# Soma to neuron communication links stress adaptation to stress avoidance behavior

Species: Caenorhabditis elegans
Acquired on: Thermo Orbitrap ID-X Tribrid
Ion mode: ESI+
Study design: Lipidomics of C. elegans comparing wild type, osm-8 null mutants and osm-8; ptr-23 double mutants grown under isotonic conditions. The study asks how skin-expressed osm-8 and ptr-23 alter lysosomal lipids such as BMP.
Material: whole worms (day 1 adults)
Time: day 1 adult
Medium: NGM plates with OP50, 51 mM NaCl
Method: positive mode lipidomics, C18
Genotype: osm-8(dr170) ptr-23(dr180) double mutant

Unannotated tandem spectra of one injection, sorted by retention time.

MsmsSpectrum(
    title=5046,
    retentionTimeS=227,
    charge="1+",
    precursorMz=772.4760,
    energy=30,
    m_z=np.array([86.0965, 184.0731, 589.3907]),
    I=np.array([44, 1000, 41])
)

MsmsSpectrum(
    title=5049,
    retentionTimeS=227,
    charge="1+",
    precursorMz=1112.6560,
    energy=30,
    m_z=np.array([184.0729, 283.1247, 293.8957, 448.9429, 458.4993, 702.8652, 925.7437]),
    I=np.array([1000, 398, 369, 359, 392, 383, 418])
)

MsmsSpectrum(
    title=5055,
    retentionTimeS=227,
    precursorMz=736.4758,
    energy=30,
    m_z=np.array([184.0732]),
    I=np.array([1000])
)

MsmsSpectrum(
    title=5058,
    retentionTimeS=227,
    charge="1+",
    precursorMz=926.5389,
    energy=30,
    m_z=np.array([123.1171, 184.0732, 216.1237]),
    I=np.array([60, 1000, 78])
)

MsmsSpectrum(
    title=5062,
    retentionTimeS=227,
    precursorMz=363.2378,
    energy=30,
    m_z=np.array([89.0602, 123.1170, 124.1191, 143.0941, 184.1340, 202.1078, 216.1244]),
    I=np.array([253, 1000, 204, 881, 355, 817, 443])
)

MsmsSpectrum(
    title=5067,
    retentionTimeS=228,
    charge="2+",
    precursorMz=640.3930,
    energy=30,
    m_z=np.array([184.0731, 202.1070, 216.1228, 217.1261, 284.6833, 285.1826, 298.2010, 391.7429, 392.2450, 432.7827, 485.2850, 499.3010, 533.3328, 533.8345, 640.3943, 699.4060, 982.5840, 983.5862]),
    I=np.array([113, 166, 1000, 89, 107, 114, 179, 255, 104, 196, 124, 109, 290, 161, 573, 101, 242, 110])
)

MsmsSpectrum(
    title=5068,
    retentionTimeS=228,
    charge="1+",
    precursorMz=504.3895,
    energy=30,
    m_z=np.array([59.0604, 65.9445, 88.1120, 202.1073, 264.2288]),
    I=np.array([1000, 426, 542, 548, 417])
)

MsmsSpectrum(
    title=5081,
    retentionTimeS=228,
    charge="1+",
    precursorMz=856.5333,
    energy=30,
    m_z=np.array([184.0732]),
    I=np.array([1000])
)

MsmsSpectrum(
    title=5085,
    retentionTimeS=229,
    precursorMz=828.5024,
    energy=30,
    m_z=np.array([184.0732]),
    I=np.array([1000])
)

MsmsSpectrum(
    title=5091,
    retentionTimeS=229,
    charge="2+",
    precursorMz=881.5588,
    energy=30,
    m_z=np.array([184.0731, 184.1698, 185.0763, 246.1331, 698.4559, 881.5602]),
    I=np.array([1000, 52, 80, 80, 80, 317])
)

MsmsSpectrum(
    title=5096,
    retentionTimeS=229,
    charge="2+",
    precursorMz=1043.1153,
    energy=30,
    m_z=np.array([184.0740, 441.6548, 725.4703, 1008.5964, 1025.6379, 1538.4691]),
    I=np.array([1000, 876, 690, 897, 737, 752])
)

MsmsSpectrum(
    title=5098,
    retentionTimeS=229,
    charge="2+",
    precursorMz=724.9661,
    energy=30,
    m_z=np.array([166.1589, 184.0733, 184.1695, 202.1072, 216.1230, 285.1815, 298.2013, 375.7668, 426.2722, 476.3174, 476.8178, 517.3560, 574.3721, 617.9062, 618.4085, 674.9219, 724.9664, 1151.7312]),
    I=np.array([85, 159, 253, 141, 430, 119, 98, 96, 102, 168, 84, 141, 128, 218, 123, 83, 1000, 119])
)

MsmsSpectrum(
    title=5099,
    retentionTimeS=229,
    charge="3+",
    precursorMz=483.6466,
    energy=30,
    m_z=np.array([184.1335, 202.1069, 216.1231, 234.1781, 284.1842, 284.6833, 285.1850, 334.7272, 335.2298, 378.9095, 391.7439, 412.2731, 412.6079, 483.6474, 485.2860, 576.3718, 585.3696, 699.4031]),
    I=np.array([239, 460, 578, 198, 326, 700, 379, 723, 254, 203, 396, 673, 426, 1000, 307, 253, 446, 304])
)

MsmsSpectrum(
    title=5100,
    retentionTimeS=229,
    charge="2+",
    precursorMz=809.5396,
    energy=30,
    m_z=np.array([166.1589, 184.0732, 184.1693, 202.1081, 285.1815, 302.1972, 385.2689, 517.3566, 617.9069, 618.4044, 658.9456, 659.4447, 759.4961, 759.9943, 809.5394, 1151.7327, 1434.9283, 1435.9156]),
    I=np.array([62, 389, 386, 69, 88, 72, 87, 133, 166, 78, 236, 135, 131, 99, 1000, 124, 80, 70])
)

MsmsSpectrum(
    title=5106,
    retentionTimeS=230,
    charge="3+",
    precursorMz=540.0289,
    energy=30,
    m_z=np.array([177.1127, 184.0729, 184.1696, 202.1075, 284.6827, 285.1856, 327.2015, 334.7273, 335.2287, 375.7695, 376.2668, 476.3167, 485.2865, 506.6673, 507.0011, 540.0293, 585.3742, 868.5535]),
    I=np.array([123, 121, 182, 227, 239, 123, 261, 396, 166, 99, 98, 172, 139, 136, 136, 1000, 249, 154])
)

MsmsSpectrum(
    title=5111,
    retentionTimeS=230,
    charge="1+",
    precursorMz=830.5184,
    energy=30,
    m_z=np.array([184.0732]),
    I=np.array([1000])
)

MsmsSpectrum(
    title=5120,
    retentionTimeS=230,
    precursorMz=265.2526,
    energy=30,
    m_z=np.array([73.5820, 115.3242]),
    I=np.array([955, 1000])
)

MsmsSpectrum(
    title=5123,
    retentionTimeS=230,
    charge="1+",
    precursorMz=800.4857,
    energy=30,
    m_z=np.array([86.0964, 184.0732]),
    I=np.array([41, 1000])
)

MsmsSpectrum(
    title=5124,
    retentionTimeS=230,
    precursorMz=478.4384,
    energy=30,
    m_z=np.array([88.1120, 99.0438, 109.1014, 156.1696, 452.6616, 478.4386]),
    I=np.array([63, 61, 39, 42, 43, 1000])
)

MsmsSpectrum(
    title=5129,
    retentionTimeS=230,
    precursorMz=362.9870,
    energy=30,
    m_z=np.array([59.0492, 99.0444, 115.0747, 123.1168, 202.1076, 240.1565]),
    I=np.array([621, 647, 678, 1000, 523, 502])
)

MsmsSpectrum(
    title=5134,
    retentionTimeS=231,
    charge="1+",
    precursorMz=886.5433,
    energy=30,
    m_z=np.array([184.0732]),
    I=np.array([1000])
)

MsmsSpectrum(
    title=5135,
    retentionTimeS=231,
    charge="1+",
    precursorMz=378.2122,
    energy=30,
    m_z=np.array([57.0334, 59.0490, 85.0650, 89.0599, 97.0646, 99.0441, 113.0595, 146.9473, 184.0741, 186.1104, 338.7654]),
    I=np.array([435, 448, 478, 587, 889, 958, 491, 361, 1000, 373, 430])
)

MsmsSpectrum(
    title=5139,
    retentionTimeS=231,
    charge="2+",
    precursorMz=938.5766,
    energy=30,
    m_z=np.array([166.1587, 184.0732, 184.1695, 202.1071, 216.1230, 284.1865, 285.1809, 298.2025, 346.1489, 367.2607, 385.2693, 499.3022, 690.4312, 746.9379, 831.5237, 832.0182, 938.5772, 1579.9685]),
    I=np.array([219, 599, 301, 276, 724, 114, 194, 145, 99, 99, 124, 111, 97, 113, 163, 169, 1000, 129])
)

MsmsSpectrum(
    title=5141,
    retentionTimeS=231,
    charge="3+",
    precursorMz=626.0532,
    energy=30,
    m_z=np.array([202.1071, 216.1228, 284.6840, 285.1848, 334.7258, 346.1487, 406.7512, 463.7693, 487.9844, 533.3340, 554.6798, 555.0181, 555.3440, 626.0533, 629.3307, 789.9843, 790.4849, 843.4448]),
    I=np.array([618, 615, 212, 192, 199, 161, 164, 175, 142, 281, 210, 209, 218, 1000, 149, 187, 149, 149])
)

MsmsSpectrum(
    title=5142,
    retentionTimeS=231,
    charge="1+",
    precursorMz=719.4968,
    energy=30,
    m_z=np.array([86.0962, 100.1121, 184.0732, 185.0774, 642.4142, 660.4202, 719.4971]),
    I=np.array([48, 67, 1000, 58, 54, 169, 80])
)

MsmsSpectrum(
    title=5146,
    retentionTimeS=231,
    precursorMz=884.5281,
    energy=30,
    m_z=np.array([184.0732]),
    I=np.array([1000])
)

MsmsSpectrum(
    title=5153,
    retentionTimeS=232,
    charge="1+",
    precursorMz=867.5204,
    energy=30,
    m_z=np.array([184.0732, 185.0771]),
    I=np.array([1000, 59])
)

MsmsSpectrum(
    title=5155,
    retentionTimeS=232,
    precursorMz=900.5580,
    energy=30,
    m_z=np.array([184.0732]),
    I=np.array([1000])
)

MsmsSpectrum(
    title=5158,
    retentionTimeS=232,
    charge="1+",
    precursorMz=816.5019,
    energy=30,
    m_z=np.array([184.0732, 185.0762]),
    I=np.array([1000, 44])
)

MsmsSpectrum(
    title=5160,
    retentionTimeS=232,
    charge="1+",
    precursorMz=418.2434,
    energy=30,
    m_z=np.array([79.0216, 88.1118, 110.9177, 156.8507, 386.2936]),
    I=np.array([687, 1000, 779, 778, 714])
)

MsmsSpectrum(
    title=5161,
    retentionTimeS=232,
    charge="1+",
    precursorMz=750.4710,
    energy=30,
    m_z=np.array([184.0731]),
    I=np.array([1000])
)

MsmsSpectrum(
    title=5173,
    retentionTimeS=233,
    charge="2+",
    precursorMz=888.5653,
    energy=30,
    m_z=np.array([184.0731, 184.1693, 185.0761, 216.1231, 888.5676]),
    I=np.array([1000, 44, 59, 78, 224])
)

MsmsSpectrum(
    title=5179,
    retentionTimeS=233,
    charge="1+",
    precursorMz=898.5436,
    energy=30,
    m_z=np.array([184.0732, 185.0764, 715.4560]),
    I=np.array([1000, 42, 89])
)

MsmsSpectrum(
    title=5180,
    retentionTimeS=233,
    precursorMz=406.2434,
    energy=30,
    m_z=np.array([50.6332, 111.0810, 119.3092, 119.4226, 160.8498, 165.0308]),
    I=np.array([506, 609, 500, 590, 589, 1000])
)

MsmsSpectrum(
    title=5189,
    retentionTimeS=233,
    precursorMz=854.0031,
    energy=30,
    m_z=np.array([184.0732, 185.0766, 216.1231]),
    I=np.array([1000, 75, 57])
)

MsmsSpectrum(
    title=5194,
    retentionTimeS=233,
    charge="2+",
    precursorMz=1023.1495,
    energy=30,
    m_z=np.array([166.1594, 184.0740, 184.1695, 202.1069, 285.1812, 385.2701, 831.5303, 872.5612, 873.0543, 873.5585, 973.1040, 1023.1526, 1024.6570, 1578.9598, 1579.9426, 1862.1327, 1863.1377, 1864.1307]),
    I=np.array([166, 139, 597, 112, 159, 143, 86, 168, 199, 105, 94, 1000, 109, 99, 118, 84, 142, 107])
)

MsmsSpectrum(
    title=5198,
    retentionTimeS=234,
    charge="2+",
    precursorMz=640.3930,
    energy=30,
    m_z=np.array([184.0732, 202.1074, 216.1228, 284.6833, 285.1824, 298.2012, 325.7221, 391.7433, 392.2451, 426.2729, 432.7826, 433.2842, 485.2852, 533.3324, 533.8345, 640.3918, 699.4069, 982.5839]),
    I=np.array([391, 270, 1000, 281, 188, 278, 220, 361, 138, 178, 354, 152, 178, 617, 306, 815, 147, 280])
)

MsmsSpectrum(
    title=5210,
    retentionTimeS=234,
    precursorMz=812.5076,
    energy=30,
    m_z=np.array([184.0731]),
    I=np.array([1000])
)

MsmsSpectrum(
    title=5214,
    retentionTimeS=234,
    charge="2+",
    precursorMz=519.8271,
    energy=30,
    m_z=np.array([123.1169, 128.0250, 191.5046, 216.1231, 234.9964, 245.1512, 258.1701, 284.6832, 385.4281, 391.7462, 392.2455, 412.7666, 473.8833, 485.2849, 519.8278, 634.4310, 843.2442]),
    I=np.array([952, 304, 316, 849, 302, 323, 931, 827, 323, 796, 386, 1000, 303, 407, 564, 388, 300])
)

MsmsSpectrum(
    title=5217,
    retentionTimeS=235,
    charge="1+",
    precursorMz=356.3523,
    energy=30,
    m_z=np.array([73.0366, 88.1125, 101.0599, 123.1173, 152.9915, 173.9217, 184.0730, 190.2224, 301.1779]),
    I=np.array([773, 948, 932, 1000, 821, 801, 753, 809, 936])
)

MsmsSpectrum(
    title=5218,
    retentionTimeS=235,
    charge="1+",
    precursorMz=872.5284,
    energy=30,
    m_z=np.array([184.0732, 185.0766]),
    I=np.array([1000, 42])
)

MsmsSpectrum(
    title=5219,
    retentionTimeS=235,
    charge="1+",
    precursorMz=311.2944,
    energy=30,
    m_z=np.array([60.9127, 61.0635, 69.0699, 83.0853, 95.0854, 109.1010, 111.1169, 137.1329, 192.9779, 279.2770, 311.2968]),
    I=np.array([615, 554, 797, 500, 825, 1000, 767, 778, 521, 491, 699])
)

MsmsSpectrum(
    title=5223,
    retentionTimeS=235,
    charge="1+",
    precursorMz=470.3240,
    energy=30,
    m_z=np.array([85.0636, 88.1119, 123.1169, 202.1082, 216.1245, 299.2599, 457.8352, 457.9109]),
    I=np.array([270, 342, 804, 534, 510, 1000, 360, 312])
)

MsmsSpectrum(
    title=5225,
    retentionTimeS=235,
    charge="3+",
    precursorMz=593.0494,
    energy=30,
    m_z=np.array([184.0733, 202.1076, 216.1226, 284.6854, 334.7269, 356.7394, 439.3438, 440.3459, 451.3414, 494.3855, 521.3411, 521.6744, 522.0101, 560.0209, 593.0505, 739.9767, 1012.6409, 1168.5997]),
    I=np.array([1000, 296, 529, 148, 221, 142, 644, 141, 364, 123, 165, 220, 220, 191, 917, 152, 124, 130])
)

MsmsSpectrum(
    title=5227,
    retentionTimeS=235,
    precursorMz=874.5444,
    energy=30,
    m_z=np.array([184.0732, 185.0767, 691.4536]),
    I=np.array([1000, 46, 47])
)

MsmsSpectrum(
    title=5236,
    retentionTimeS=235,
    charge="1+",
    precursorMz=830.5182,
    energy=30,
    m_z=np.array([184.0732]),
    I=np.array([1000])
)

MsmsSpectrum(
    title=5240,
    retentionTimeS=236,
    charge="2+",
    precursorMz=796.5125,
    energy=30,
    m_z=np.array([166.1595, 184.0731, 185.0769, 202.1077, 216.1226, 246.1329, 285.1844, 328.2120, 367.2623, 391.7453, 485.2829, 499.2968, 675.4227]),
    I=np.array([50, 1000, 99, 88, 125, 159, 57, 67, 42, 40, 57, 41, 42])
)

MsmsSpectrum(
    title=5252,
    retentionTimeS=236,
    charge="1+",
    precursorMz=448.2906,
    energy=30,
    m_z=np.array([88.1119, 122.9801, 184.0734, 191.2334]),
    I=np.array([1000, 251, 302, 252])
)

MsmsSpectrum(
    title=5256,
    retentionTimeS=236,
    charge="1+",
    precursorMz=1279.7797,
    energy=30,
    m_z=np.array([184.0736, 216.1234, 339.3267, 377.1457, 714.6488, 861.8353, 1279.7869]),
    I=np.array([631, 581, 427, 392, 376, 414, 1000])
)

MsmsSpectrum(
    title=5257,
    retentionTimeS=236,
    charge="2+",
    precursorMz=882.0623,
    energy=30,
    m_z=np.array([184.0732, 185.0771, 698.4619, 699.4597, 882.0626]),
    I=np.array([1000, 62, 45, 80, 48])
)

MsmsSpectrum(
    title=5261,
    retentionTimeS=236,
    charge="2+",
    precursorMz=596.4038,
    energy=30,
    m_z=np.array([184.0740, 202.1102, 341.3021, 348.7753, 388.7942, 455.3356, 489.3423, 489.8542, 596.4045]),
    I=np.array([236, 256, 173, 151, 275, 1000, 272, 180, 556])
)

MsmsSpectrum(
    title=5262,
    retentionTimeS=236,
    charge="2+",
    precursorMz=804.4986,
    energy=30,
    m_z=np.array([166.1595, 184.0732, 185.0775, 202.1074, 216.1230, 260.1494, 285.1816, 298.2021, 413.7551, 414.2593, 555.3466, 696.9384, 697.4398, 804.4973, 1026.6146, 1309.8014, 1310.8025]),
    I=np.array([44, 1000, 41, 85, 340, 46, 57, 74, 65, 48, 107, 77, 40, 357, 57, 82, 67])
)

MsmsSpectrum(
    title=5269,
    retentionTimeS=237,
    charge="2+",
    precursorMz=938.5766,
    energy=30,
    m_z=np.array([166.1590, 184.0731, 184.1693, 202.1072, 216.1231, 285.1806, 298.2019, 360.1645, 367.2609, 746.9412, 787.9822, 831.5141, 832.0134, 888.5203, 889.0312, 938.5774, 1295.7656, 1578.9438]),
    I=np.array([131, 462, 317, 165, 386, 180, 88, 88, 78, 77, 80, 125, 91, 83, 89, 1000, 111, 92])
)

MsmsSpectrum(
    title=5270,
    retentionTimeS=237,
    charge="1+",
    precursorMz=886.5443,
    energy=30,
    m_z=np.array([184.0732]),
    I=np.array([1000])
)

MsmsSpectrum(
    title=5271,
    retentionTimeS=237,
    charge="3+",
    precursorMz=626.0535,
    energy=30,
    m_z=np.array([184.0733, 184.1696, 202.1080, 216.1230, 284.1853, 284.6837, 285.1830, 334.7258, 356.7070, 360.1676, 463.7731, 476.3116, 485.2862, 554.6834, 626.0588, 719.6283, 790.4861, 1852.9923]),
    I=np.array([1000, 127, 251, 485, 146, 208, 186, 111, 124, 189, 158, 146, 177, 147, 605, 106, 170, 111])
)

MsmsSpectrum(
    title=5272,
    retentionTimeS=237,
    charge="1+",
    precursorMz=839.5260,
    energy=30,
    m_z=np.array([184.0732]),
    I=np.array([1000])
)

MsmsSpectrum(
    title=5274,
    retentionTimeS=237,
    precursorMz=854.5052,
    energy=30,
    m_z=np.array([123.1166, 184.0732, 185.0765, 202.1073, 216.1228]),
    I=np.array([80, 1000, 45, 57, 166])
)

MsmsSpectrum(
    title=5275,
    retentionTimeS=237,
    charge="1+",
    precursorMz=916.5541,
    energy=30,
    m_z=np.array([184.0732]),
    I=np.array([1000])
)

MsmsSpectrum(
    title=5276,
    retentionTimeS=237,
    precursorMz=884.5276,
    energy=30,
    m_z=np.array([184.0732]),
    I=np.array([1000])
)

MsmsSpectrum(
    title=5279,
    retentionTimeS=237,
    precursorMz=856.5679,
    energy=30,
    m_z=np.array([184.0732]),
    I=np.array([1000])
)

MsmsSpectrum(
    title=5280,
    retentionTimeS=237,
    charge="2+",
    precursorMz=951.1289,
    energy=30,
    m_z=np.array([166.1587, 184.0731, 184.1699, 202.1074, 284.1852, 285.1824, 302.1969, 385.2690, 467.3495, 658.9448, 659.4450, 668.4481, 759.4954, 759.9894, 951.1293, 1434.9214, 1718.1274, 1719.1052]),
    I=np.array([111, 225, 92, 139, 92, 99, 97, 241, 122, 114, 112, 88, 113, 113, 1000, 108, 98, 168])
)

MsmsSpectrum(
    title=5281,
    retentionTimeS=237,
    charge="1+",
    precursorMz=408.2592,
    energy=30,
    m_z=np.array([89.0591, 95.0854, 97.0652, 133.0860, 184.0733, 195.1225, 274.1845, 401.6682]),
    I=np.array([720, 367, 398, 577, 846, 1000, 366, 408])
)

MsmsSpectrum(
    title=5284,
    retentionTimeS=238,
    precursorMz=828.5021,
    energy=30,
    m_z=np.array([184.0732]),
    I=np.array([1000])
)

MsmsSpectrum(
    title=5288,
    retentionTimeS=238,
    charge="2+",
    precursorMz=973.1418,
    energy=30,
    m_z=np.array([166.1591, 184.0736, 184.1696, 185.1738, 202.1078, 285.1805, 385.2709, 485.2832, 640.4228, 680.9581, 781.5117, 782.0096, 822.5490, 823.0521, 973.1431, 1478.9203, 1762.1064, 1763.1014]),
    I=np.array([136, 225, 338, 57, 82, 86, 81, 60, 62, 60, 66, 91, 126, 129, 1000, 114, 103, 88])
)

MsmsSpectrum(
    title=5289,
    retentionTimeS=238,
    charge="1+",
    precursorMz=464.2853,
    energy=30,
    m_z=np.array([60.0818, 60.7764, 85.5261, 86.3570, 88.1121, 132.3703, 267.5525]),
    I=np.array([631, 672, 593, 699, 1000, 750, 754])
)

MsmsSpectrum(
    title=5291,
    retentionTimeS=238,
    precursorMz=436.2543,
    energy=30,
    m_z=np.array([97.0653, 99.0438, 155.1173, 172.1452, 306.0535]),
    I=np.array([1000, 814, 978, 823, 736])
)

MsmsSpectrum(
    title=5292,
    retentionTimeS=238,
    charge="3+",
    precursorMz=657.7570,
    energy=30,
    m_z=np.array([184.0735, 202.1070, 216.1230, 284.1862, 285.1810, 312.7143, 313.2153, 325.7216, 341.2445, 391.7423, 454.3045, 485.2827, 519.3494, 586.7191, 657.7578, 824.5297, 837.5345, 838.0380]),
    I=np.array([160, 416, 483, 184, 148, 479, 148, 137, 166, 162, 168, 176, 124, 184, 1000, 137, 184, 121])
)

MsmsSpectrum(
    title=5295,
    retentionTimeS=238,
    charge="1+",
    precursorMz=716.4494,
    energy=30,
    m_z=np.array([86.0964, 89.0597, 133.0863, 184.0732, 185.0759]),
    I=np.array([49, 63, 53, 1000, 83])
)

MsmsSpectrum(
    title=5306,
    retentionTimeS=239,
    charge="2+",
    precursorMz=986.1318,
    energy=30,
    m_z=np.array([166.1587, 202.1074, 216.1232, 284.1857, 285.1812, 298.2013, 312.7150, 341.2430, 423.3226, 485.2850, 581.3809, 624.4203, 706.5033, 778.5229, 986.1317, 1107.7053, 1265.7531, 1674.0857]),
    I=np.array([251, 170, 247, 109, 123, 230, 92, 116, 157, 107, 115, 90, 97, 87, 1000, 93, 106, 98])
)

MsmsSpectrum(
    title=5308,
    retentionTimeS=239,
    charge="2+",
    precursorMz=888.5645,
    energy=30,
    m_z=np.array([184.0732, 184.1686, 185.0764, 216.1234, 888.5688]),
    I=np.array([1000, 54, 40, 53, 274])
)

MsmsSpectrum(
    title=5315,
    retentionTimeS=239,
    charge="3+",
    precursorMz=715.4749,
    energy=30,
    m_z=np.array([184.0732, 184.1696, 185.0767, 202.1075, 715.4737]),
    I=np.array([1000, 42, 116, 52, 211])
)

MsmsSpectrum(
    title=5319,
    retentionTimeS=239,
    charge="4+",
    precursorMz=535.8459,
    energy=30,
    m_z=np.array([184.0729, 202.1084, 216.1232, 284.6835, 285.1823, 312.7173, 313.2125, 334.7280, 397.5999, 485.2843, 492.3306, 510.8360, 517.3568, 517.8596, 518.3630, 548.3356, 585.3781, 868.5568]),
    I=np.array([1000, 677, 477, 388, 299, 524, 253, 330, 355, 428, 346, 274, 696, 434, 237, 223, 411, 323])
)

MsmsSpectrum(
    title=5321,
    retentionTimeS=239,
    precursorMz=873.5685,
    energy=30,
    m_z=np.array([184.0732, 185.0768]),
    I=np.array([1000, 88])
)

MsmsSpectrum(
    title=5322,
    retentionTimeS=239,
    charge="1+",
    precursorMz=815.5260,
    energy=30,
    m_z=np.array([184.0732, 185.0767]),
    I=np.array([1000, 44])
)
